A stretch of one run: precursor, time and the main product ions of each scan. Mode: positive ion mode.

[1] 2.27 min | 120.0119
| m/z | rel. int. |
|---|---|
| 52.6701 | 22 |
| 116.9338 | 100 |

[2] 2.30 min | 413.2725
| m/z | rel. int. |
|---|---|
| 148.0394 | 46 |
| 274.8911 | 46 |
| 298.8097 | 45 |
| 310.9117 | 53 |
| 323.2283 | 54 |
| 326.9223 | 43 |
| 334.8659 | 51 |
| 348.3084 | 44 |
| 370.8859 | 100 |
| 404.8279 | 44 |

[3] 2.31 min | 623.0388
| m/z | rel. int. |
|---|---|
| 109.0841 | 42 |
| 437.3880 | 32 |
| 477.2618 | 32 |
| 513.8008 | 35 |
| 515.7695 | 40 |
| 536.7933 | 37 |
| 540.0042 | 56 |
| 558.1241 | 41 |
| 576.8218 | 39 |
| 623.0447 | 100 |

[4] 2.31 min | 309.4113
| m/z | rel. int. |
|---|---|
| 175.0516 | 72 |
| 182.9352 | 65 |
| 215.9514 | 69 |
| 230.9351 | 60 |
| 233.8919 | 70 |
| 238.0470 | 68 |
| 270.9246 | 100 |
| 290.9002 | 98 |
| 292.1729 | 68 |
| 299.9083 | 61 |

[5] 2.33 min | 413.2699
| m/z | rel. int. |
|---|---|
| 112.0873 | 100 |
| 263.0583 | 51 |
| 290.8850 | 51 |
| 298.8991 | 53 |
| 317.8710 | 57 |
| 326.8683 | 54 |
| 330.8311 | 54 |
| 332.8678 | 58 |
| 334.8669 | 54 |
| 370.8856 | 81 |

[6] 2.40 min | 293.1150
| m/z | rel. int. |
|---|---|
| 136.0793 | 80 |
| 143.9993 | 49 |
| 189.0528 | 58 |
| 212.9223 | 63 |
| 214.9203 | 92 |
| 230.9310 | 100 |
| 239.9363 | 49 |
| 260.9126 | 94 |
| 269.9188 | 89 |
| 276.9041 | 50 |

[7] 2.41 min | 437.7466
| m/z | rel. int. |
|---|---|
| 127.0872 | 49 |
| 155.0824 | 100 |
| 156.0827 | 13 |
| 244.1349 | 31 |
| 252.1381 | 18 |
| 312.1796 | 32 |
| 356.3737 | 13 |
| 359.2574 | 14 |
| 380.2355 | 17 |
| 391.8476 | 14 |

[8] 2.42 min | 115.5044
| m/z | rel. int. |
|---|---|
| 86.9713 | 8 |
| 96.9374 | 100 |
| 110.9752 | 73 |

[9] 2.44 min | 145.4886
| m/z | rel. int. |
|---|---|
| 88.9510 | 39 |
| 91.0544 | 25 |
| 98.9563 | 28 |
| 111.9609 | 28 |
| 115.9693 | 88 |
| 116.9342 | 28 |
| 122.0200 | 25 |
| 124.9747 | 32 |
| 133.9805 | 100 |
| 142.9841 | 44 |

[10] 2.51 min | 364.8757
| m/z | rel. int. |
|---|---|
| 129.1044 | 80 |
| 169.0968 | 92 |
| 227.1086 | 60 |
| 228.1209 | 48 |
| 232.9284 | 58 |
| 244.1691 | 100 |
| 248.9217 | 50 |
| 307.8667 | 50 |
| 323.8779 | 68 |
| 332.8831 | 49 |

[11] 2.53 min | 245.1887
| m/z | rel. int. |
|---|---|
| 94.0649 | 34 |
| 116.9310 | 38 |
| 127.0974 | 34 |
| 178.9137 | 39 |
| 194.9152 | 43 |
| 196.9181 | 34 |
| 198.9341 | 38 |
| 206.9974 | 43 |
| 230.9310 | 100 |
| 236.9551 | 36 |

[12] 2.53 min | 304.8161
| m/z | rel. int. |
|---|---|
| 98.0635 | 61 |
| 120.0800 | 70 |
| 155.0831 | 59 |
| 159.0739 | 59 |
| 191.1245 | 59 |
| 227.8884 | 100 |
| 260.9290 | 91 |
| 262.9281 | 74 |
| 263.9064 | 91 |
| 267.1347 | 62 |

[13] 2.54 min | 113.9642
| m/z | rel. int. |
|---|---|
| 97.9925 | 100 |
| 111.0719 | 45 |

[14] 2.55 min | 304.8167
| m/z | rel. int. |
|---|---|
| 112.0882 | 35 |
| 127.0862 | 35 |
| 143.0622 | 41 |
| 227.1100 | 37 |
| 244.9104 | 48 |
| 245.8990 | 70 |
| 249.1133 | 35 |
| 252.9634 | 35 |
| 263.9076 | 100 |
| 300.1391 | 36 |

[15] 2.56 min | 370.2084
| m/z | rel. int. |
|---|---|
| 169.1009 | 54 |
| 199.1108 | 59 |
| 228.1239 | 59 |
| 242.0772 | 47 |
| 244.1687 | 100 |
| 272.1544 | 48 |
| 275.9102 | 46 |
| 331.1606 | 47 |
| 334.8795 | 76 |
| 354.8892 | 54 |

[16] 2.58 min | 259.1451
| m/z | rel. int. |
|---|---|
| 130.0893 | 43 |
| 132.0811 | 100 |
| 159.0932 | 72 |
| 170.0611 | 82 |
| 171.0676 | 45 |
| 194.9128 | 50 |
| 200.9410 | 38 |
| 218.9381 | 45 |
| 221.9254 | 34 |
| 236.9485 | 68 |

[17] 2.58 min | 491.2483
| m/z | rel. int. |
|---|---|
| 113.0735 | 59 |
| 214.1321 | 80 |
| 240.1272 | 50 |
| 258.1119 | 47 |
| 266.1296 | 62 |
| 297.1674 | 65 |
| 345.6924 | 100 |
| 412.1975 | 64 |
| 440.2145 | 52 |
| 468.2709 | 67 |

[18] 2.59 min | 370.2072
| m/z | rel. int. |
|---|---|
| 129.1034 | 94 |
| 141.1040 | 90 |
| 166.0901 | 65 |
| 198.9621 | 77 |
| 212.1400 | 90 |
| 226.1569 | 72 |
| 244.1677 | 100 |
| 313.7753 | 71 |
| 332.8649 | 96 |
| 336.8807 | 86 |

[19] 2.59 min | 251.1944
| m/z | rel. int. |
|---|---|
| 129.1021 | 100 |
| 132.1020 | 44 |
| 156.9201 | 26 |
| 164.9839 | 27 |
| 176.9446 | 30 |
| 180.9540 | 41 |
| 197.1628 | 51 |
| 200.9514 | 27 |
| 216.9307 | 43 |
| 234.9405 | 52 |

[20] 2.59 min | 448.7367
| m/z | rel. int. |
|---|---|
| 127.0883 | 100 |
| 155.0847 | 67 |
| 245.0822 | 63 |
| 279.0929 | 50 |
| 305.1664 | 44 |
| 381.1390 | 44 |
| 387.8434 | 82 |
| 398.1326 | 51 |
| 402.7763 | 47 |
| 428.1966 | 42 |

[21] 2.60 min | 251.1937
| m/z | rel. int. |
|---|---|
| 129.1038 | 100 |
| 191.9370 | 18 |
| 197.1665 | 54 |
| 200.9495 | 31 |
| 202.1639 | 21 |
| 212.9215 | 22 |
| 216.9258 | 43 |
| 230.9329 | 19 |
| 234.9497 | 45 |
| 248.9437 | 19 |

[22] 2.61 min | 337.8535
| m/z | rel. int. |
|---|---|
| 127.0879 | 65 |
| 129.1030 | 100 |
| 177.0638 | 45 |
| 235.7343 | 44 |
| 236.1225 | 56 |
| 244.1316 | 56 |
| 245.1140 | 51 |
| 274.0653 | 45 |
| 276.8901 | 73 |
| 292.9109 | 49 |

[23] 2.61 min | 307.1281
| m/z | rel. int. |
|---|---|
| 129.0704 | 49 |
| 130.0899 | 48 |
| 172.0678 | 47 |
| 184.0675 | 48 |
| 214.8882 | 48 |
| 227.8820 | 47 |
| 230.9286 | 47 |
| 261.7559 | 46 |
| 263.9055 | 100 |
| 287.1868 | 47 |

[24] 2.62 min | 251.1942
| m/z | rel. int. |
|---|---|
| 129.1054 | 100 |
| 144.0088 | 28 |
| 161.0555 | 27 |
| 162.9374 | 25 |
| 197.1670 | 40 |
| 201.9537 | 26 |
| 214.9159 | 28 |
| 216.9388 | 34 |
| 234.9396 | 63 |
| 243.1691 | 33 |

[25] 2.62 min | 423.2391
| m/z | rel. int. |
|---|---|
| 126.0553 | 19 |
| 131.0838 | 18 |
| 167.1155 | 18 |
| 195.1155 | 29 |
| 237.1217 | 18 |
| 244.1337 | 26 |
| 326.1850 | 100 |
| 341.1878 | 20 |
| 358.8396 | 17 |
| 374.7122 | 58 |

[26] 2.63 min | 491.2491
| m/z | rel. int. |
|---|---|
| 129.1018 | 96 |
| 195.0773 | 77 |
| 230.1184 | 100 |
| 231.1233 | 91 |
| 243.1382 | 73 |
| 323.2093 | 60 |
| 359.1632 | 72 |
| 384.2342 | 55 |
| 435.6997 | 51 |
| 473.6513 | 77 |

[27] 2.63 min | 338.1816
| m/z | rel. int. |
|---|---|
| 110.0713 | 100 |
| 127.0884 | 43 |
| 128.0910 | 41 |
| 129.1012 | 88 |
| 130.1035 | 64 |
| 166.0647 | 40 |
| 235.1219 | 47 |
| 245.1139 | 68 |
| 276.8979 | 62 |
| 284.1774 | 46 |

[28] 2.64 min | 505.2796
| m/z | rel. int. |
|---|---|
| 186.0927 | 90 |
| 217.0896 | 89 |
| 233.1472 | 76 |
| 247.1174 | 100 |
| 267.1151 | 99 |
| 316.1664 | 78 |
| 341.1841 | 85 |
| 388.9102 | 81 |
| 442.2295 | 75 |
| 455.1714 | 81 |

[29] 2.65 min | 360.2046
| m/z | rel. int. |
|---|---|
| 110.0697 | 42 |
| 129.1026 | 100 |
| 147.1120 | 57 |
| 169.0984 | 47 |
| 185.0938 | 68 |
| 186.1218 | 39 |
| 213.0899 | 77 |
| 244.1676 | 96 |
| 245.1738 | 46 |
| 315.2101 | 36 |

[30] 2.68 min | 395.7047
| m/z | rel. int. |
|---|---|
| 114.0519 | 66 |
| 127.0875 | 75 |
| 129.1021 | 100 |
| 136.0765 | 92 |
| 155.0810 | 69 |
| 240.1704 | 57 |
| 325.1399 | 76 |
| 349.1919 | 68 |
| 359.8763 | 58 |
| 393.1842 | 55 |

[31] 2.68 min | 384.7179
| m/z | rel. int. |
|---|---|
| 102.0555 | 39 |
| 129.1031 | 66 |
| 155.0830 | 100 |
| 173.0925 | 84 |
| 183.1515 | 57 |
| 211.1471 | 55 |
| 244.1684 | 95 |
| 325.1923 | 82 |
| 341.1856 | 33 |
| 358.2111 | 65 |

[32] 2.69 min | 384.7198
| m/z | rel. int. |
|---|---|
| 147.1115 | 87 |
| 155.0820 | 88 |
| 173.0928 | 100 |
| 183.1510 | 88 |
| 211.1476 | 66 |
| 226.1582 | 51 |
| 244.1681 | 77 |
| 285.1807 | 68 |
| 325.1882 | 73 |
| 358.2101 | 48 |

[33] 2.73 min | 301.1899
| m/z | rel. int. |
|---|---|
| 120.0796 | 70 |
| 129.1021 | 100 |
| 130.0945 | 32 |
| 147.1128 | 50 |
| 156.0760 | 48 |
| 167.0842 | 51 |
| 213.0918 | 42 |
| 234.0993 | 33 |
| 260.1989 | 45 |
| 272.1436 | 59 |

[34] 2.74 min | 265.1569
| m/z | rel. int. |
|---|---|
| 99.0573 | 28 |
| 106.9557 | 28 |
| 117.0591 | 36 |
| 120.0816 | 100 |
| 130.0641 | 39 |
| 131.0542 | 33 |
| 136.0070 | 27 |
| 212.9222 | 29 |
| 230.9324 | 28 |
| 236.9504 | 31 |

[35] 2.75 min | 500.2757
| m/z | rel. int. |
|---|---|
| 129.1036 | 100 |
| 130.0559 | 37 |
| 155.0829 | 55 |
| 222.1266 | 49 |
| 240.1388 | 79 |
| 243.1334 | 44 |
| 286.1429 | 40 |
| 369.1816 | 71 |
| 387.1991 | 43 |
| 500.2740 | 37 |

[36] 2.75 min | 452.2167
| m/z | rel. int. |
|---|---|
| 129.0985 | 42 |
| 157.0982 | 100 |
| 166.0866 | 64 |
| 185.0919 | 52 |
| 226.1207 | 38 |
| 227.1061 | 40 |
| 244.1302 | 52 |
| 247.1102 | 44 |
| 316.1370 | 38 |
| 401.6627 | 51 |

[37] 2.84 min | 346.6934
| m/z | rel. int. |
|---|---|
| 120.0811 | 56 |
| 129.1043 | 97 |
| 136.0780 | 79 |
| 156.0758 | 72 |
| 159.0890 | 54 |
| 187.1054 | 100 |
| 256.1376 | 58 |
| 261.1203 | 52 |
| 278.1238 | 46 |
| 320.1732 | 46 |

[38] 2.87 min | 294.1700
| m/z | rel. int. |
|---|---|
| 110.0711 | 87 |
| 129.0999 | 91 |
| 136.0769 | 100 |
| 152.9614 | 60 |
| 185.1626 | 71 |
| 196.9293 | 69 |
| 200.0416 | 57 |
| 233.9197 | 61 |
| 253.1672 | 77 |
| 269.9199 | 74 |

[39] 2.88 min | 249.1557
| m/z | rel. int. |
|---|---|
| 98.0615 | 40 |
| 129.1029 | 100 |
| 130.1035 | 57 |
| 176.0879 | 36 |
| 182.9863 | 38 |
| 184.0675 | 41 |
| 192.1231 | 39 |
| 221.0821 | 42 |
| 223.9559 | 38 |
| 232.9284 | 48 |

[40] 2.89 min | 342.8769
| m/z | rel. int. |
|---|---|
| 110.0695 | 37 |
| 120.0801 | 34 |
| 129.1031 | 100 |
| 159.0903 | 36 |
| 171.1122 | 25 |
| 187.1095 | 29 |
| 201.1247 | 89 |
| 294.1845 | 31 |
| 326.2066 | 27 |
| 327.0663 | 24 |

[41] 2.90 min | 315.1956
| m/z | rel. int. |
|---|---|
| 104.0549 | 22 |
| 110.0714 | 100 |
| 120.0834 | 33 |
| 129.1052 | 65 |
| 143.1181 | 27 |
| 156.0760 | 24 |
| 200.1382 | 24 |
| 213.0934 | 24 |
| 273.8913 | 23 |
| 305.0877 | 23 |

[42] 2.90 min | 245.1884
| m/z | rel. int. |
|---|---|
| 112.0094 | 47 |
| 115.0865 | 46 |
| 120.0822 | 100 |
| 130.0660 | 74 |
| 152.0447 | 47 |
| 168.0219 | 46 |
| 176.9035 | 52 |
| 203.1896 | 47 |
| 230.0518 | 47 |
| 234.1785 | 48 |

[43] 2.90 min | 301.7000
| m/z | rel. int. |
|---|---|
| 110.0686 | 19 |
| 120.0811 | 28 |
| 129.1028 | 42 |
| 130.0873 | 51 |
| 143.0820 | 29 |
| 147.1132 | 56 |
| 173.1319 | 100 |
| 185.1309 | 20 |
| 208.1114 | 21 |
| 260.2003 | 28 |

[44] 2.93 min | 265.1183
| m/z | rel. int. |
|---|---|
| 103.0552 | 58 |
| 120.0799 | 100 |
| 129.0999 | 55 |
| 137.0775 | 37 |
| 140.0009 | 40 |
| 145.0328 | 36 |
| 158.0139 | 37 |
| 167.0139 | 36 |
| 216.0392 | 36 |
| 217.0936 | 36 |

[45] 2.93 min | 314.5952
| m/z | rel. int. |
|---|---|
| 110.0722 | 100 |
| 117.9955 | 44 |
| 120.0831 | 61 |
| 129.1034 | 52 |
| 141.1051 | 60 |
| 167.1537 | 43 |
| 226.1173 | 52 |
| 245.0797 | 69 |
| 285.0424 | 44 |
| 285.2037 | 42 |

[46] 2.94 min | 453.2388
| m/z | rel. int. |
|---|---|
| 129.1053 | 29 |
| 136.0767 | 100 |
| 173.1284 | 59 |
| 209.0949 | 21 |
| 229.1579 | 20 |
| 234.1419 | 21 |
| 240.1045 | 23 |
| 245.0807 | 21 |
| 253.1193 | 20 |
| 375.1636 | 21 |

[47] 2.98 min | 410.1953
| m/z | rel. int. |
|---|---|
| 129.1046 | 54 |
| 141.1039 | 30 |
| 143.1190 | 24 |
| 156.1055 | 27 |
| 201.1243 | 100 |
| 296.1631 | 31 |
| 310.9238 | 29 |
| 332.0883 | 44 |
| 352.8794 | 33 |
| 358.1769 | 30 |

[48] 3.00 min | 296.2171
| m/z | rel. int. |
|---|---|
| 98.0975 | 81 |
| 116.0729 | 85 |
| 120.0849 | 76 |
| 129.1027 | 100 |
| 136.0792 | 55 |
| 158.1174 | 65 |
| 159.1232 | 48 |
| 173.1268 | 49 |
| 280.0612 | 49 |
| 296.2150 | 64 |

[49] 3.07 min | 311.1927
| m/z | rel. int. |
|---|---|
| 110.0725 | 47 |
| 120.0815 | 12 |
| 157.1345 | 56 |
| 162.1022 | 14 |
| 166.0626 | 44 |
| 181.1089 | 22 |
| 207.1248 | 30 |
| 209.1039 | 27 |
| 235.1215 | 100 |
| 236.1219 | 13 |

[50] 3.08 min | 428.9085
| m/z | rel. int. |
|---|---|
| 129.1031 | 43 |
| 183.1162 | 19 |
| 187.1451 | 26 |
| 201.1253 | 48 |
| 215.1402 | 100 |
| 229.1184 | 38 |
| 229.1560 | 23 |
| 231.1325 | 25 |
| 243.1409 | 30 |
| 330.1472 | 20 |

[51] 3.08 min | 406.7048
| m/z | rel. int. |
|---|---|
| 103.0545 | 48 |
| 120.0803 | 58 |
| 136.0765 | 100 |
| 156.0736 | 48 |
| 193.0995 | 58 |
| 201.1276 | 48 |
| 215.1362 | 73 |
| 235.1250 | 60 |
| 341.1767 | 46 |
| 398.1899 | 51 |

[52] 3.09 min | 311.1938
| m/z | rel. int. |
|---|---|
| 110.0730 | 58 |
| 129.1030 | 39 |
| 136.0769 | 26 |
| 157.1348 | 51 |
| 166.0630 | 45 |
| 181.1133 | 19 |
| 207.1238 | 52 |
| 209.1051 | 35 |
| 227.1190 | 17 |
| 235.1220 | 100 |

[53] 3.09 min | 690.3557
| m/z | rel. int. |
|---|---|
| 157.1329 | 14 |
| 186.0976 | 16 |
| 199.1112 | 20 |
| 251.1065 | 15 |
| 268.1273 | 16 |
| 358.1869 | 14 |
| 387.2295 | 32 |
| 435.1962 | 100 |
| 436.1974 | 15 |
| 474.2528 | 17 |

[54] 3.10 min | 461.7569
| m/z | rel. int. |
|---|---|
| 102.0548 | 60 |
| 187.1449 | 53 |
| 215.1425 | 66 |
| 243.1404 | 58 |
| 245.1898 | 67 |
| 329.1907 | 59 |
| 357.2261 | 100 |
| 404.2447 | 63 |
| 425.1463 | 75 |
| 440.2228 | 54 |

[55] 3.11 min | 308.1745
| m/z | rel. int. |
|---|---|
| 107.0504 | 17 |
| 129.1045 | 100 |
| 136.0775 | 20 |
| 141.1051 | 21 |
| 156.1084 | 21 |
| 157.1331 | 19 |
| 181.1065 | 17 |
| 235.1212 | 25 |
| 280.0645 | 15 |
| 292.1656 | 17 |

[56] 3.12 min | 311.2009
| m/z | rel. int. |
|---|---|
| 118.0041 | 26 |
| 120.0800 | 94 |
| 129.1058 | 100 |
| 157.1355 | 35 |
| 209.1073 | 34 |
| 226.1635 | 29 |
| 231.1065 | 29 |
| 232.1818 | 25 |
| 235.1222 | 53 |
| 283.1806 | 42 |

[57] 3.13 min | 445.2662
| m/z | rel. int. |
|---|---|
| 129.1024 | 75 |
| 132.1018 | 53 |
| 187.1072 | 50 |
| 215.1034 | 54 |
| 215.1377 | 56 |
| 229.1567 | 100 |
| 230.1596 | 50 |
| 231.1721 | 50 |
| 243.1397 | 53 |
| 283.1836 | 69 |

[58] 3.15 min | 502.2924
| m/z | rel. int. |
|---|---|
| 129.1014 | 41 |
| 132.1037 | 34 |
| 136.0787 | 32 |
| 143.1205 | 32 |
| 173.1341 | 39 |
| 187.1087 | 28 |
| 201.0884 | 100 |
| 219.0980 | 61 |
| 243.1415 | 57 |
| 365.0863 | 31 |

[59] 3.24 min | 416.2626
| m/z | rel. int. |
|---|---|
| 129.1042 | 96 |
| 155.0835 | 40 |
| 156.0784 | 63 |
| 200.1407 | 82 |
| 229.1535 | 48 |
| 270.1952 | 49 |
| 284.1287 | 60 |
| 355.2839 | 63 |
| 383.2827 | 100 |
| 384.2776 | 50 |

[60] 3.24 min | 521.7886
| m/z | rel. int. |
|---|---|
| 136.0744 | 68 |
| 157.1338 | 66 |
| 185.1301 | 100 |
| 242.1517 | 56 |
| 243.1428 | 54 |
| 313.2351 | 68 |
| 377.6734 | 92 |
| 398.7271 | 53 |
| 441.2613 | 66 |
| 451.4868 | 66 |

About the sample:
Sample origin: Homo sapiens
Instrument: maXis
Run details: material: sputum; clinical group: cystic fibrosis; method: Bruker maXis qTOF, positive mode, LC-MS/MS; extract: ethyl acetate then methanol
Data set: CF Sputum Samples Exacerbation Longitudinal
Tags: cystic fibrosis, sputum
Accession: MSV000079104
